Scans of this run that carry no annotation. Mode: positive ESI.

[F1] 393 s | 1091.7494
44.9910 11
145.9882 7
240.9556 40
242.9531 10
300.0354 9
409.1424 24
410.1409 17
411.1407 27
412.1334 10
412.1631 12
415.1005 7
443.1919 7
493.0015 8
509.5019 7
537.4026 16
577.3289 100
578.3317 54
579.3327 52
580.3265 24
626.2927 7
678.8085 7
728.9228 9

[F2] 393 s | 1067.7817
128.9561 22
158.9694 18
245.9840 24
313.1797 21
386.2527 18
407.1423 16
408.9716 17
418.8640 16
427.8983 18
469.3011 22
481.2245 17
534.8883 19
537.3848 40
539.3858 17
542.8954 18
551.4184 43
552.3363 18
552.4229 20
553.3721 100
554.3613 51
555.3605 51
572.7382 16

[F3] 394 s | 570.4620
109.1023 43
133.0844 100
149.1312 24
165.0850 34
190.0151 27
211.1058 37
215.1330 31
244.8117 31
283.1724 23
309.1955 27
310.1902 29
315.1879 21
326.2227 39
366.2026 57
371.2283 27
371.2590 33
403.1601 23
433.2673 36
461.3112 25
480.7837 22
502.8923 38
549.3093 26

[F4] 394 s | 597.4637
131.0621 47
144.9583 41
147.0000 38
154.1209 55
180.9753 51
181.1387 40
198.9686 54
216.9805 83
234.9905 74
253.0072 39
264.0311 46
282.2153 43
385.1670 100
387.1882 39
387.4114 56
403.2001 40
412.2385 53
528.2437 54
537.4000 60
540.3940 40
595.2181 44
595.3735 39

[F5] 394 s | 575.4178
101.0570 4
168.9386 4
175.9080 3
178.9462 4
186.9493 8
190.9657 4
203.0551 3
240.9639 6
261.1736 3
315.1740 3
342.2027 3
365.8905 3
385.1467 3
393.2072 6
403.1743 3
409.1449 5
410.1429 4
440.2054 3
456.2638 3
459.0272 4
462.0213 3
575.4103 100

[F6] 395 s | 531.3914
69.8833 19
105.0000 31
115.0193 18
119.1313 21
143.0143 61
144.9607 21
161.0288 18
180.9843 16
184.8868 16
216.9879 53
250.1817 18
252.8553 16
282.1017 18
286.3195 20
298.8920 19
303.9960 19
349.1790 23
385.1719 100
474.0909 21
479.1879 16
484.2509 17
485.2939 18

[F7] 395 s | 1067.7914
131.0439 19
150.0953 25
173.1628 19
208.1234 22
312.1882 25
313.1781 38
444.2906 19
454.7176 21
537.3936 56
550.6632 19
551.4139 25
552.3997 22
553.3688 100
554.3696 57
554.4154 35
554.4670 24
555.3633 25
559.1212 24
732.0754 18
788.3931 18
810.3787 21
1041.6808 26

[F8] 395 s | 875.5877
141.0432 13
181.2138 18
189.1260 34
190.1304 11
205.0453 12
300.2183 11
316.3481 17
361.1765 50
362.1756 22
363.1924 12
385.1754 20
418.7624 13
479.0442 12
489.9439 13
510.7518 14
534.1615 12
537.1649 12
537.3895 100
538.3929 37
539.3928 20
541.3987 13
856.5090 11

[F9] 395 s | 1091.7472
175.1248 8
240.9583 58
242.9537 12
286.8552 8
304.8954 13
400.1328 8
408.8672 8
409.1423 22
410.1344 8
411.1433 22
412.1374 8
469.1719 10
497.0891 8
535.0175 7
537.4120 12
576.1349 8
577.3293 100
578.3339 67
579.3228 44
580.3297 11
581.3268 13
782.2966 7

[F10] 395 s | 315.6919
101.8890 34
116.9322 29
126.9497 76
134.9459 29
141.0196 31
142.1635 50
144.9645 82
149.0559 39
159.9371 42
162.9745 67
185.1088 34
189.1382 43
198.9675 61
198.9866 34
213.1496 45
216.1707 29
216.9823 100
225.1404 29
234.9938 77
243.1579 29
250.9064 33
261.1768 40

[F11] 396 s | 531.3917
104.9988 45
133.0359 29
142.9882 25
143.0142 87
144.9606 55
187.1399 25
189.1602 24
198.9703 23
216.9834 40
217.9906 30
225.1571 24
234.9943 100
236.0077 23
243.1548 25
314.2312 23
316.8475 24
350.1943 27
385.1688 45
386.6677 24
403.1774 35
464.8021 24
529.3725 24

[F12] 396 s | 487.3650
118.9467 5
151.0503 6
176.9337 6
195.0970 7
222.9655 5
232.9812 5
276.2058 8
281.1465 5
323.2353 5
330.8732 6
331.9820 5
340.8638 6
341.3012 5
356.2091 7
358.3271 6
382.8495 5
398.4703 5
408.9155 5
440.4644 5
442.5345 7
447.3080 5
487.3580 100

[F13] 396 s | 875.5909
158.9669 15
176.2249 18
189.1239 26
237.9963 13
291.8728 14
361.1724 60
362.1724 20
363.2531 14
364.2363 13
365.2170 23
465.0038 13
466.9802 15
537.3920 100
538.3984 31
539.3850 31
540.4022 14
562.1892 14
594.3301 16
599.3726 15
627.8431 16
746.4758 15
810.5374 14

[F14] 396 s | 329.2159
65.9051 43
102.9202 37
114.9199 41
116.9257 40
116.9817 41
122.9677 48
134.9407 100
136.9416 40
140.9818 81
158.9795 48
161.0061 48
163.0100 36
164.9547 38
183.0457 44
198.1250 46
198.9529 42
212.8911 52
218.9761 40
233.0146 36
234.1401 38
240.2554 63
258.8596 37

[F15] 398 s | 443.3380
146.0966 7
150.9232 6
157.1055 6
158.0724 7
162.9618 5
178.0688 6
183.1229 7
213.1289 6
249.1222 8
253.0962 7
258.1590 6
261.1303 15
267.1714 8
279.1612 7
299.1436 6
312.1815 6
365.9822 9
371.0486 7
379.2598 7
383.1926 7
402.7292 5
443.3342 100

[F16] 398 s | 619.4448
121.9481 25
144.9647 27
180.9461 25
213.7692 25
216.9827 46
230.7659 27
240.9599 100
242.9575 59
291.0576 26
306.0506 25
331.1342 31
372.1152 25
401.1211 31
409.1400 37
439.2584 30
489.1825 29
499.7913 38
537.3901 34
538.3962 44
547.8277 27
577.3292 39
578.3300 31

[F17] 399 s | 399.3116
88.0811 11
117.9699 13
128.9835 12
137.0257 11
142.9170 19
143.0883 12
153.0163 14
183.1133 12
185.0143 14
187.1156 11
211.1699 13
214.1449 12
224.1324 12
246.9813 11
248.9339 13
266.7390 10
328.1819 13
357.7815 13
385.2293 10
395.9203 18
397.2203 17
399.3083 100

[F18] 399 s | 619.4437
146.9713 33
151.1215 31
182.9490 40
184.0545 28
197.9208 28
213.1267 29
222.9391 49
224.9436 31
240.9594 100
242.9542 45
326.2450 42
330.1247 36
331.1163 45
359.1230 29
384.9129 30
385.1691 31
403.1902 31
409.1414 44
410.1450 30
537.3925 53
577.3302 38
578.3376 34

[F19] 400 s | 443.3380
134.9391 56
168.0973 52
173.0950 45
182.1100 48
197.1242 45
198.0916 42
198.1388 100
212.1457 46
213.1295 42
230.1587 45
242.7983 42
249.2448 47
259.1386 43
272.1263 41
284.1652 43
287.1389 40
291.1664 42
296.1494 47
300.1449 64
311.1380 43
341.1787 40
342.1908 40

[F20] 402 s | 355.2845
127.0915 24
144.9608 18
181.0825 27
183.1130 18
185.1223 18
193.0064 23
198.0521 13
221.0083 18
224.1410 8
271.1319 20
339.1755 15
343.0684 20
355.2803 100

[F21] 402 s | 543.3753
98.1332 39
105.0717 40
162.9388 100
167.0446 35
180.9436 33
219.0038 34
221.9918 39
229.1298 35
233.0085 63
268.9308 37
284.1748 39
288.0633 43
289.8463 36
329.1051 78
341.1945 32
371.1441 34
401.6989 33
522.3273 44
540.3928 88
540.8153 33
541.4052 39
541.4496 36

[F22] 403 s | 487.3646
111.8574 7
165.0952 10
192.7742 5
265.9914 3
275.2671 5
291.8081 4
297.1087 4
308.1535 4
320.1686 4
336.7933 4
385.2130 3
385.4630 5
390.2018 6
408.3842 6
425.3044 8
429.1096 5
449.5163 7
454.0853 4
482.8852 4
485.3244 2
487.3576 100

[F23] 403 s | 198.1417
97.9912 18
101.0309 20
101.9493 21
110.0586 18
115.0527 18
128.0612 35
128.9606 17
141.0694 63
142.0762 79
143.0805 38
147.8434 18
152.0623 28
152.1187 18
153.0673 100
154.0766 35
155.0826 43
156.0881 19
167.0837 42
168.0901 99
169.0955 26
170.0957 20
183.1140 36

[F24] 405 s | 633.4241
125.0824 25
160.9406 20
180.0423 22
180.9407 34
202.9362 20
216.9792 23
277.9454 22
287.0611 23
289.0745 23
294.1352 23
309.2029 20
326.1117 27
331.1269 26
336.9179 20
345.2398 23
388.8431 30
393.2000 21
403.3964 21
429.2792 20
537.4006 21
587.3445 20
633.4224 100

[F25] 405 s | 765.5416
101.0030 12
134.9992 13
136.0766 13
159.0072 10
213.1236 12
216.9236 15
225.1405 14
240.9494 13
251.1777 12
284.8734 15
289.0576 12
409.6930 12
443.6829 12
480.4439 11
509.2060 14
538.3835 11
540.3993 12
542.9285 12
623.8950 12
761.1102 11
763.5282 13
765.5306 100

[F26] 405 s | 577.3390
134.0412 22
143.0168 24
150.9526 40
168.9386 21
170.9316 27
186.9491 35
211.1003 34
216.9851 22
240.9561 100
242.9567 79
243.9439 21
290.1584 31
294.1318 26
345.1844 22
361.2684 26
386.4370 25
409.1477 55
411.1123 21
412.1501 22
437.7662 25
448.2601 24
561.3452 24

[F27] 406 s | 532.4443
89.0025 24
105.0008 48
110.9751 29
115.0178 25
143.0157 96
144.9629 50
161.0200 26
162.9740 37
183.9787 24
198.0046 29
198.9754 41
216.9823 40
217.9907 29
224.8807 24
234.9955 100
236.0078 28
253.0062 42
283.2731 28
313.1562 24
329.2221 29
385.1709 74
403.1805 55

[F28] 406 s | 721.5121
133.0865 12
144.9680 12
170.0887 13
171.0557 10
229.1269 11
246.8528 13
270.9191 10
279.2043 13
283.2597 10
289.0811 10
339.2490 12
354.8844 10
385.1658 10
438.2076 13
525.2840 10
538.3883 11
559.4180 14
566.3926 12
568.6781 11
575.3233 10
714.8380 15
721.5045 100

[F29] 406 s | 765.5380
192.0978 11
193.8730 10
199.1489 14
220.8723 10
235.2043 11
249.1546 18
251.1808 11
252.1470 10
254.0976 10
266.1864 12
319.1582 13
320.1119 10
346.1123 10
356.7541 13
501.4254 12
527.0508 12
537.3862 22
538.4106 16
539.3724 20
672.5954 10
695.7407 12
765.5320 100

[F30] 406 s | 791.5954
142.1659 22
167.9978 25
177.0026 21
233.2274 21
234.9937 56
258.0374 22
275.1716 23
277.2191 27
282.0961 27
285.8483 24
367.1963 23
403.1656 22
435.1008 23
450.2884 60
450.7846 29
451.2921 22
453.2844 30
534.3845 100
534.8824 39
535.3845 37
538.3887 39
563.1881 23

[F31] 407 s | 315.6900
92.8915 29
110.9732 26
124.0937 31
126.8650 22
126.9499 27
144.9630 31
180.9862 26
198.9771 21
201.0889 22
212.1455 22
216.9844 100
221.0824 23
234.9953 74
235.9894 27
236.0108 22
238.1868 22
241.1386 27
252.0964 24
260.0555 21
266.9761 21
279.1943 22
281.7276 29

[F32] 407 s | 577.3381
105.0575 28
137.0954 26
159.1050 30
170.9308 31
196.9418 29
201.0070 24
222.9417 30
238.9092 26
240.9514 100
242.9565 38
254.8533 21
255.2093 21
353.8503 21
371.2363 26
372.1534 29
392.4779 21
409.1129 25
412.1620 25
439.1289 23
493.7269 28
533.2789 32
575.4030 21

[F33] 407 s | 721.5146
143.0167 8
164.9316 5
184.8895 7
213.0014 7
261.1703 5
281.1631 7
304.9649 8
305.1422 5
335.1116 5
353.2401 6
452.6995 6
516.7834 6
525.2734 6
537.3968 8
546.5420 5
564.1161 5
586.0182 4
595.2085 7
636.5706 6
691.0076 5
719.4586 5
721.5045 100

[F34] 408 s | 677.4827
102.1322 5
140.9486 5
164.1376 5
167.0343 5
201.1113 5
237.9901 6
280.1394 6
350.9059 5
368.8890 5
403.1649 5
404.1439 6
424.3034 6
444.2527 5
453.2375 5
523.2238 7
527.3886 5
537.3827 15
537.4378 6
538.3907 6
654.5683 6
675.4783 5
677.4774 100

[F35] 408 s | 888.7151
117.0527 6
133.9811 8
140.0710 7
221.1859 6
274.2114 7
312.7510 6
339.1205 7
367.6629 7
371.1594 8
371.2476 7
372.2799 7
373.1483 6
374.2990 100
375.3020 27
377.1744 7
379.1818 6
479.8895 6
490.3094 6
536.1089 7
537.3879 20
538.3961 17
612.3203 8

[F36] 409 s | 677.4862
45.9196 4
111.0444 5
137.0698 3
143.0787 3
202.2082 3
216.9851 3
232.9449 3
233.0117 3
349.1822 4
385.1758 3
401.1609 3
442.1330 3
449.1961 3
457.9536 3
534.6588 3
537.3890 11
538.3994 5
618.3542 4
658.0924 4
666.8576 4
669.1674 4
677.4794 100

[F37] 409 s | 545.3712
112.1208 21
136.9394 19
167.0061 16
186.9467 16
188.9578 20
189.0396 22
191.1749 16
202.9617 18
218.9686 15
220.9760 18
231.0018 16
247.0155 16
249.2761 20
273.7603 17
329.1071 46
330.0955 16
331.1069 18
332.1055 17
409.1389 22
511.3551 17
542.4045 18
545.3632 100

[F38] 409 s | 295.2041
126.9570 59
144.9621 28
152.0599 27
162.0611 34
165.0724 29
166.0712 89
169.0986 43
170.1014 40
172.0986 40
181.0999 100
182.1033 57
186.9195 28
194.1114 37
195.0999 32
198.9777 31
205.1053 32
207.1170 47
208.0805 27
211.0945 30
211.1321 35
216.9812 47
271.0175 31

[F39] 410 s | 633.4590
147.1208 4
156.0818 5
156.1390 4
177.9413 4
205.9328 4
216.9847 5
218.0125 5
224.9882 4
225.1794 5
291.0575 5
316.1431 5
329.1162 4
437.2417 11
513.7568 4
556.0151 4
591.3367 4
595.5005 5
615.7585 5
625.6710 4
630.7444 5
631.6045 4
633.4543 100

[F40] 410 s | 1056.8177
537.3932 75
538.3958 100
539.3959 51
540.3930 11
541.3977 3

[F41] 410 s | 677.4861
158.9043 14
160.0429 15
166.1251 13
213.9293 12
216.9763 14
233.9302 14
240.0150 11
310.8711 13
385.1685 14
417.2205 12
424.1768 14
469.2025 11
535.2159 11
537.3887 19
538.4044 15
564.8025 11
574.3644 12
640.1771 16
655.3281 13
674.4191 11
675.5153 11
677.4771 100

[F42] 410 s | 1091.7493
118.9902 6
143.0145 5
168.9408 5
170.9413 5
240.9574 12
241.9527 5
242.9463 7
244.9570 5
334.2454 5
409.1449 17
410.1463 8
411.0236 4
411.1450 27
411.7583 4
448.8588 5
468.8922 5
537.3948 8
577.2443 6
577.3326 100
578.3360 37
579.3334 53
580.3344 20

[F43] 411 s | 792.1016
216.9819 34
217.9861 24
224.0936 22
278.8886 22
281.1334 22
282.1053 21
300.1530 27
366.1955 21
385.1650 27
403.1759 21
450.2904 64
450.7852 42
451.2740 28
526.2700 23
534.3874 100
534.8826 43
535.3723 60
535.8882 73
536.8933 23
548.0606 23
621.3969 21
732.3941 30

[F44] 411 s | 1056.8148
537.3929 100
538.3977 89
539.3962 55
540.3980 17

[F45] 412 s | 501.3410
99.0819 17
184.9978 21
198.8317 13
203.1205 20
214.8792 16
301.1261 15
307.7416 17
310.3062 12
343.3267 15
345.1879 13
362.2449 17
365.1563 11
397.1446 11
408.1956 11
433.2139 15
437.3165 11
438.4118 16
457.3285 14
497.3867 16
498.3549 16
499.3551 17
501.3406 100

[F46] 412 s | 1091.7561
125.1336 5
134.0158 5
168.9316 5
183.9328 6
186.9467 6
240.9574 17
242.9582 18
244.9645 5
313.7164 5
333.9869 5
363.0106 6
409.1469 31
410.1712 11
411.1353 10
412.1492 5
413.1446 5
514.0545 5
577.3292 100
578.3388 31
579.3299 60
580.3295 11
581.3259 7

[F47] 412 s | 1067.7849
191.1748 28
211.1465 28
291.9035 32
359.8774 28
421.1895 31
466.8298 32
473.4066 28
537.3841 28
538.4087 50
539.3754 26
551.4128 54
551.8925 26
552.4086 29
553.2540 28
553.3560 97
553.3820 100
554.3612 44
554.6688 26
555.2634 37
555.3563 42
556.2856 39
933.4457 24

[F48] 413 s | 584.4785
143.0096 70
145.0136 93
164.1581 76
170.9360 93
177.1192 89
203.0070 69
216.9725 72
219.0216 76
220.0183 78
221.0469 85
234.9632 65
263.1008 100
280.1296 69
293.1801 85
312.9132 67
346.1204 76
523.6658 74
558.3311 59
582.2473 89
582.3348 78
582.5162 70
582.8958 91

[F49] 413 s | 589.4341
126.9482 3
127.0334 4
139.0766 4
144.9621 4
189.0045 4
190.9770 4
207.0227 3
216.9737 3
261.0133 3
315.8392 4
316.8304 3
374.3843 3
376.9690 3
394.2273 3
394.7333 3
425.1699 3
504.0994 3
545.3434 4
545.3760 5
571.9587 3
587.2199 3
589.4282 100

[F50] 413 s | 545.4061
139.0015 6
140.8757 4
162.9366 8
176.9870 5
180.9455 8
181.0561 5
181.9544 5
204.9802 4
233.0257 6
234.9585 5
235.9837 6
238.9926 5
246.0127 5
285.1324 5
291.0545 5
329.1067 5
344.9740 6
360.6865 5
403.1319 5
449.7199 5
530.9845 5
545.3983 100

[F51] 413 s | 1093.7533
186.9378 9
240.9565 38
242.9547 14
288.9361 11
304.9100 8
334.2821 9
368.4236 8
391.7258 10
409.1465 65
409.8506 8
410.1541 22
411.1487 29
412.1546 17
454.7780 9
543.0729 8
576.1791 7
577.3362 100
577.4267 8
578.3383 53
579.3344 61
580.3386 49
581.3360 18

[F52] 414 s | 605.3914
124.9913 32
164.9652 22
187.9334 24
205.0429 29
239.0234 29
240.0831 21
259.9501 23
311.1207 26
315.3124 28
329.1058 23
331.1816 29
338.2495 22
349.2198 33
352.1980 29
537.3937 100
538.3998 32
538.4446 33
539.2485 22
539.4195 23
599.7685 28
602.0568 28
603.4179 39

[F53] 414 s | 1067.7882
51.0115 16
143.0112 19
240.1602 14
265.9531 14
271.9032 22
285.7815 16
313.3398 16
346.8842 18
422.3347 17
519.5619 16
537.3806 42
551.4141 18
552.4003 28
553.3707 100
554.3657 23
554.3805 31
555.2737 17
555.4715 16
557.2905 15
560.2383 17
571.3353 16
583.3149 15

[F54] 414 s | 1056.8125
537.3945 84
538.3971 100
539.3964 50
540.3950 14

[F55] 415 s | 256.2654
96.0936 47
102.0900 100
103.0538 51
116.1075 77
122.0692 74
130.1231 70
153.0657 51
157.1058 49
158.0962 57
167.0733 47
167.9053 52
171.1030 95
184.1120 68
185.1228 68
190.8479 51
200.1900 56
203.0840 64
210.8810 62
211.1180 55
212.1111 62
214.2000 73
240.1295 51

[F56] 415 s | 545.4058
99.0762 4
133.0202 5
148.9349 4
150.9577 4
159.0201 4
162.9365 6
165.9387 5
180.9297 5
209.9801 5
210.9706 4
217.0442 5
218.9943 5
223.0048 5
267.9858 5
287.0718 5
309.1755 5
330.1178 4
405.1460 5
495.5917 4
543.2294 5
543.8469 5
545.4018 100

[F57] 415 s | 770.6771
50.0171 9
77.0149 11
82.1185 14
84.8921 9
89.0113 13
115.0201 41
142.9885 10
143.0164 100
143.9660 10
144.0213 11
158.9623 10
161.0235 46
162.0310 9
195.9296 11
216.8360 12
256.2608 52
257.2733 18
278.2314 10
329.2206 28
385.1710 10
537.3952 14
584.9797 10

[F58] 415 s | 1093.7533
64.9313 6
109.9942 8
160.0155 6
210.7596 6
240.9592 33
241.9632 10
242.9585 18
299.2577 6
364.2183 8
409.1475 25
410.1471 12
411.1490 14
533.5099 7
534.3883 6
538.4357 6
576.1747 6
576.9919 7
577.3378 100
578.3395 41
579.3311 72
580.3298 18
581.3384 14

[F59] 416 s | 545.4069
99.0762 32
124.1228 35
162.9341 34
164.9287 30
174.1284 27
180.9402 52
191.1807 27
199.0566 29
218.9841 35
220.9794 35
224.9498 29
230.9900 28
234.9572 31
235.0033 39
263.0302 31
273.0466 52
329.1117 33
331.0959 33
333.1042 27
462.3219 32
477.9959 30
545.4042 100

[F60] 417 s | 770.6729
89.0008 29
114.9863 28
115.0205 27
133.0317 52
135.8981 45
143.0157 100
145.0067 27
161.0254 60
166.1176 34
198.9864 37
256.2645 36
273.1223 34
346.8176 27
376.8223 29
436.2732 27
515.3965 35
519.2626 32
521.0829 29
537.3830 39
538.3956 28
764.4591 30
768.5202 45

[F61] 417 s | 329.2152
136.9346 47
142.9813 53
144.9403 54
144.9611 60
146.9159 52
162.9345 100
164.9339 45
173.0009 51
173.0480 52
174.9742 100
175.0225 51
180.9437 51
182.9438 91
184.0411 49
195.9295 50
210.9821 52
218.9745 49
220.9733 48
250.9700 50
254.1552 53
287.0513 45
289.0648 45

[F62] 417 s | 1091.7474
143.0136 7
153.9287 5
224.7647 5
240.9578 28
242.9586 15
243.9592 5
262.9108 6
329.2156 6
409.1443 26
410.1487 9
411.1434 28
527.4083 5
537.3889 8
540.0532 5
575.8019 7
577.3331 100
578.3372 28
578.3896 7
579.1500 6
579.3312 47
580.3436 14
1036.4672 5

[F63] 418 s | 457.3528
107.0890 5
109.0983 4
150.0931 5
151.1068 4
199.1211 5
200.1025 5
209.0321 5
217.0381 5
223.1502 6
243.1272 5
244.3080 4
261.1266 5
272.0836 4
287.0917 4
291.1053 5
320.1479 5
356.8673 4
372.0425 5
417.2452 4
439.2253 4
455.3425 5
457.3488 100

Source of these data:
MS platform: maXis
Preparation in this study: Stock compounds (10 mM DMSO) pooled per row into methanol, diluted to 10 µM; Kinetex C18 column, 7 min water-acetonitrile gradient with 0.1% formic acid; Bruker maXis qTOF, positive ESI, data-dependent MS/MS.
Sample: run type: standard; dose: 10 µM; extract: methanol
Title: NIH Pharmacologically Active Library
Repository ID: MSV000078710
